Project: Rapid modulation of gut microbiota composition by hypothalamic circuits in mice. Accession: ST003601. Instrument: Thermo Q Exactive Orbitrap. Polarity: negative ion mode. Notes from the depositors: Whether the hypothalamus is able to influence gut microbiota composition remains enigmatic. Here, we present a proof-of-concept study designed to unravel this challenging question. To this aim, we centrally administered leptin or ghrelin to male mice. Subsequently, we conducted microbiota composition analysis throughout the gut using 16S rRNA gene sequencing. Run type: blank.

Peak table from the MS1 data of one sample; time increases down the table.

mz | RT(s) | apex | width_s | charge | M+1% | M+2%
197.907 | 1748 | 2.8e4 | 55 | - | - | -
115.016 | 1751 | 3.9e4 | 113 | - | - | -
255.922 | 1751 | 2.8e4 | 26 | - | - | -
265.850 | 1755 | 1.4e5 | 162 | - | - | -
132.955 | 1755 | 4.8e4 | 100 | - | - | -
195.895 | 1755 | 3.5e4 | 32 | - | - | -
144.944 | 1755 | 2.4e4 | 26 | - | - | -
63.008 | 1755 | 1.5e4 | 20 | - | - | -
61.986 | 1758 | 1.1e5 | 61 | - | - | -
189.850 | 1758 | 3.9e4 | 32 | - | - | -
188.859 | 1758 | 3.2e4 | 65 | - | - | -
780.164 | 1758 | 3.2e4 | 26 | - | - | -
170.055 | 1758 | 2.6e4 | 39 | - | - | -
90.980 | 1761 | 2.1e5 | 36 | - | - | -
151.016 | 1764 | 3.7e4 | 32 | - | - | -
159.966 | 1764 | 3.6e4 | 107 | - | - | -
201.984 | 1764 | 2.9e4 | 29 | - | - | -
134.048 | 1764 | 2.6e4 | 29 | - | - | -
123.903 | 1764 | 2.5e4 | 23 | - | - | -
297.823 | 1764 | 2.4e4 | 26 | - | - | -
191.020 | 1764 | 2.4e4 | 23 | - | - | -
317.830 | 1767 | 1.6e5 | 110 | - | - | -
186.865 | 1767 | 1.6e5 | 110 | - | - | -
220.874 | 1767 | 1.1e5 | 139 | - | - | -
146.961 | 1767 | 7.8e4 | 65 | - | - | -
286.883 | 1767 | 3.7e4 | 45 | - | - | -
174.042 | 1767 | 3.2e4 | 165 | - | - | -
348.869 | 1767 | 2.9e4 | 32 | - | - | -
166.893 | 1767 | 2.8e4 | 16 | - | - | -
278.857 | 1771 | 4.2e4 | 165 | - | - | -
358.938 | 1771 | 3.9e4 | 32 | - | - | -
68.014 | 1771 | 3.4e4 | 84 | - | - | -
229.004 | 1774 | 1.8e5 | 129 | - | - | -
98.908 | 1774 | 4.2e4 | 35 | - | - | -
205.924 | 1774 | 3.7e4 | 19 | - | - | -
204.933 | 1774 | 3.6e4 | 97 | - | - | -
356.942 | 1774 | 3.1e4 | 103 | - | - | -
191.108 | 1774 | 2.7e4 | 29 | - | - | -
91.028 | 1777 | 2.3e5 | 90 | - | - | -
146.973 | 1777 | 7.6e4 | 35 | - | - | -
182.921 | 1777 | 6.0e4 | 107 | - | - | -
182.898 | 1780 | 1.2e5 | 200 | - | - | -
136.896 | 1780 | 4.8e4 | 94 | - | - | -
247.989 | 1780 | 4.2e4 | 55 | - | - | -
145.863 | 1780 | 3.8e4 | 168 | - | - | -
246.927 | 1780 | 3.7e4 | 19 | - | - | -
178.027 | 1780 | 3.6e4 | 100 | - | - | -
363.835 | 1780 | 3.4e4 | 42 | - | - | -
161.011 | 1780 | 3.4e4 | 120 | - | - | -
140.987 | 1784 | 2.3e5 | 35 | - | - | -
183.057 | 1784 | 5.4e4 | 61 | - | - | -
193.880 | 1784 | 4.4e4 | 204 | - | - | -
137.000 | 1784 | 3.5e4 | 32 | - | - | -
61.975 | 1784 | 3.1e4 | 203 | - | - | -
229.006 | 1787 | 2.3e5 | 177 | - | - | -
188.982 | 1787 | 3.1e4 | 19 | - | - | -
119.950 | 1787 | 3.1e4 | 19 | - | - | -
187.099 | 1787 | 2.4e4 | 32 | - | - | -
313.838 | 1787 | 2.4e4 | 13 | - | - | -
142.983 | 1790 | 9.2e4 | 32 | - | - | -
61.990 | 1790 | 7.8e4 | 19 | - | - | -
91.018 | 1790 | 4.9e4 | 94 | - | - | -
134.977 | 1790 | 3.6e4 | 74 | - | - | -
123.903 | 1790 | 3.2e4 | 26 | - | - | -
183.019 | 1790 | 2.9e4 | 29 | - | - | -
94.017 | 1790 | 2.8e4 | 23 | - | - | -
113.019 | 1790 | 2.7e4 | 78 | - | - | -
112.983 | 1793 | 8.7e4 | 45 | - | - | -
182.976 | 1793 | 7.5e4 | 48 | - | - | -
193.855 | 1793 | 7.3e4 | 65 | - | - | -
245.947 | 1793 | 4.0e4 | 77 | - | - | -
347.861 | 1793 | 3.8e4 | 29 | - | - | -
233.930 | 1793 | 2.7e4 | 35 | - | - | -
140.011 | 1796 | 5.9e4 | 119 | - | - | -
68.994 | 1796 | 4.9e4 | 126 | - | - | -
132.955 | 1796 | 4.6e4 | 39 | - | - | -
137.000 | 1796 | 4.6e4 | 13 | - | - | -
235.865 | 1796 | 3.9e4 | 65 | - | - | -
154.882 | 1800 | 2.2e4 | 29 | - | - | -
328.988 | 1803 | 2.3e4 | 29 | - | - | -
150.002 | 1806 | 4.0e4 | 48 | - | - | -
187.873 | 1806 | 3.6e4 | 35 | - | - | -
119.950 | 1806 | 3.6e4 | 74 | - | - | -
161.047 | 1806 | 3.0e4 | 29 | - | - | -
222.896 | 1806 | 2.9e4 | 61 | - | - | -
112.955 | 1806 | 2.2e4 | 26 | - | - | -
103.041 | 1809 | 2.9e4 | 48 | - | - | -
173.927 | 1809 | 2.6e4 | 110 | - | - | -
127.872 | 1809 | 2.3e4 | 36 | - | - | -
146.973 | 1813 | 5.9e4 | 42 | - | - | -
255.922 | 1813 | 3.3e4 | 32 | - | - | -
222.903 | 1813 | 2.8e4 | 45 | - | - | -
166.027 | 1813 | 2.5e4 | 26 | - | - | -
181.038 | 1813 | 2.2e4 | 26 | - | - | -
266.151 | 1813 | 2.1e4 | 23 | - | - | -
140.987 | 1816 | 1.9e5 | 19 | - | - | -
183.001 | 1816 | 1.2e5 | 19 | - | - | -
142.983 | 1816 | 7.3e4 | 74 | - | - | -
229.087 | 1816 | 4.4e4 | 220 | - | - | -
91.021 | 1816 | 3.9e4 | 61 | - | - | -
234.851 | 1816 | 3.7e4 | 107 | - | - | -
237.861 | 1816 | 3.3e4 | 48 | - | - | -
276.970 | 1816 | 3.1e4 | 55 | - | - | -
217.879 | 1816 | 2.7e4 | 42 | - | - | -
183.011 | 1816 | 2.6e4 | 74 | - | - | -
82.030 | 1816 | 2.5e4 | 29 | - | - | -
196.854 | 1816 | 2.5e4 | 71 | - | - | -
263.891 | 1816 | 2.5e4 | 19 | - | - | -
91.029 | 1819 | 1.1e5 | 10 | - | - | -
228.901 | 1819 | 4.2e4 | 74 | - | - | -
265.911 | 1819 | 3.9e4 | 16 | - | - | -
120.929 | 1819 | 3.8e4 | 58 | - | - | -
168.833 | 1819 | 2.9e4 | 61 | - | - | -
157.972 | 1819 | 1.9e4 | 36 | - | - | -
146.948 | 1822 | 2.8e4 | 49 | - | - | -
353.200 | 1822 | 2.6e4 | 26 | - | - | -
127.053 | 1822 | 2.2e4 | 29 | - | - | -
112.991 | 1825 | 9.7e4 | 65 | - | - | -
137.000 | 1825 | 5.8e4 | 42 | - | - | -
170.055 | 1825 | 3.9e4 | 58 | - | - | -
181.901 | 1825 | 3.4e4 | 129 | - | - | -
176.844 | 1825 | 3.1e4 | 45 | - | - | -
132.022 | 1825 | 1.8e4 | 42 | - | - | -
183.005 | 1829 | 1.2e5 | 36 | - | - | -
106.042 | 1829 | 9.4e4 | 20 | - | - | -
119.026 | 1829 | 2.0e4 | 36 | - | - | -
122.037 | 1829 | 2.0e4 | 19 | - | - | -
91.028 | 1832 | 1.6e5 | 20 | - | - | -
183.055 | 1832 | 7.2e4 | 168 | - | - | -
125.001 | 1832 | 6.5e4 | 129 | - | - | -
151.027 | 1832 | 4.2e4 | 110 | - | - | -
117.057 | 1832 | 2.9e4 | 94 | - | - | -
130.042 | 1832 | 2.5e4 | 45 | - | - | -
162.843 | 1835 | 1.3e5 | 84 | - | - | -
191.108 | 1835 | 2.8e4 | 39 | - | - | -
112.005 | 1835 | 2.6e4 | 36 | - | - | -
146.022 | 1835 | 2.0e4 | 29 | - | - | -
92.011 | 1839 | 4.3e4 | 16 | - | - | -
91.000 | 1842 | 2.1e5 | 26 | - | - | -
140.987 | 1842 | 1.5e5 | 26 | - | - | -
183.005 | 1842 | 1.3e5 | 52 | - | - | -
183.055 | 1842 | 6.4e4 | 74 | - | - | -
166.837 | 1842 | 4.4e4 | 100 | - | - | -
120.929 | 1842 | 3.2e4 | 48 | - | - | -
193.088 | 1842 | 3.0e4 | 23 | - | - | -
294.897 | 1842 | 2.9e4 | 49 | - | - | -
200.951 | 1842 | 2.8e4 | 52 | - | - | -
174.888 | 1845 | 3.4e4 | 65 | - | - | -
84.029 | 1845 | 2.4e4 | 13 | - | - | -
132.985 | 1845 | 2.4e4 | 49 | - | - | -
169.015 | 1848 | 4.4e4 | 48 | - | - | -
195.877 | 1848 | 3.5e4 | 74 | - | - | -
245.947 | 1851 | 3.9e4 | 19 | - | - | -
98.026 | 1851 | 2.7e4 | 32 | - | - | -
86.001 | 1851 | 2.6e4 | 16 | - | - | -
162.915 | 1851 | 2.6e4 | 26 | - | - | -
233.930 | 1851 | 2.3e4 | 39 | - | - | -
344.979 | 1851 | 2.1e4 | 29 | - | - | -
112.983 | 1855 | 8.5e4 | 16 | - | - | -
229.085 | 1855 | 3.2e4 | 26 | - | - | -
182.970 | 1855 | 2.5e4 | 29 | - | - | -
237.861 | 1855 | 2.5e4 | 23 | - | - | -
191.859 | 1858 | 4.9e4 | 23 | - | - | -
92.011 | 1858 | 4.4e4 | 23 | - | - | -
184.985 | 1858 | 3.5e4 | 110 | - | - | -
129.032 | 1858 | 3.3e4 | 149 | - | - | -
265.911 | 1858 | 3.0e4 | 26 | - | - | -
142.925 | 1858 | 2.9e4 | 26 | - | - | -
229.970 | 1858 | 2.8e4 | 45 | - | - | -
142.997 | 1858 | 2.6e4 | 42 | - | - | -
119.950 | 1861 | 3.3e4 | 23 | - | - | -
181.038 | 1861 | 2.5e4 | 16 | - | - | -
123.936 | 1861 | 2.3e4 | 32 | - | - | -
174.866 | 1861 | 2.1e4 | 19 | - | - | -
353.201 | 1861 | 2.1e4 | 23 | - | - | -
166.862 | 1861 | 2.0e4 | 26 | - | - | -
119.026 | 1861 | 1.9e4 | 13 | - | - | -
140.987 | 1864 | 1.2e5 | 29 | - | - | -
112.991 | 1864 | 1.0e5 | 126 | - | - | -
137.000 | 1864 | 4.5e4 | 13 | - | - | -
157.052 | 1864 | 3.0e4 | 26 | - | - | -
103.041 | 1864 | 2.9e4 | 32 | - | - | -
241.974 | 1864 | 2.5e4 | 16 | - | - | -
181.948 | 1864 | 2.4e4 | 45 | - | - | -
98.940 | 1868 | 3.1e4 | 32 | - | - | -
121.042 | 1868 | 2.9e4 | 97 | - | - | -
108.937 | 1868 | 2.4e4 | 23 | - | - | -
137.012 | 1868 | 2.3e4 | 55 | - | - | -
92.011 | 1871 | 4.3e4 | 19 | - | - | -
115.041 | 1871 | 4.2e4 | 39 | - | - | -
102.950 | 1871 | 2.8e4 | 45 | - | - | -
307.873 | 1871 | 2.7e4 | 19 | - | - | -
99.963 | 1874 | 3.3e4 | 71 | - | - | -
127.872 | 1874 | 2.8e4 | 65 | - | - | -
186.043 | 1874 | 2.8e4 | 39 | - | - | -
145.017 | 1874 | 2.7e4 | 55 | - | - | -
144.904 | 1874 | 2.2e4 | 42 | - | - | -
170.885 | 1874 | 2.1e4 | 110 | - | - | -
374.879 | 1877 | 3.6e4 | 19 | - | - | -
94.017 | 1877 | 2.7e4 | 36 | - | - | -
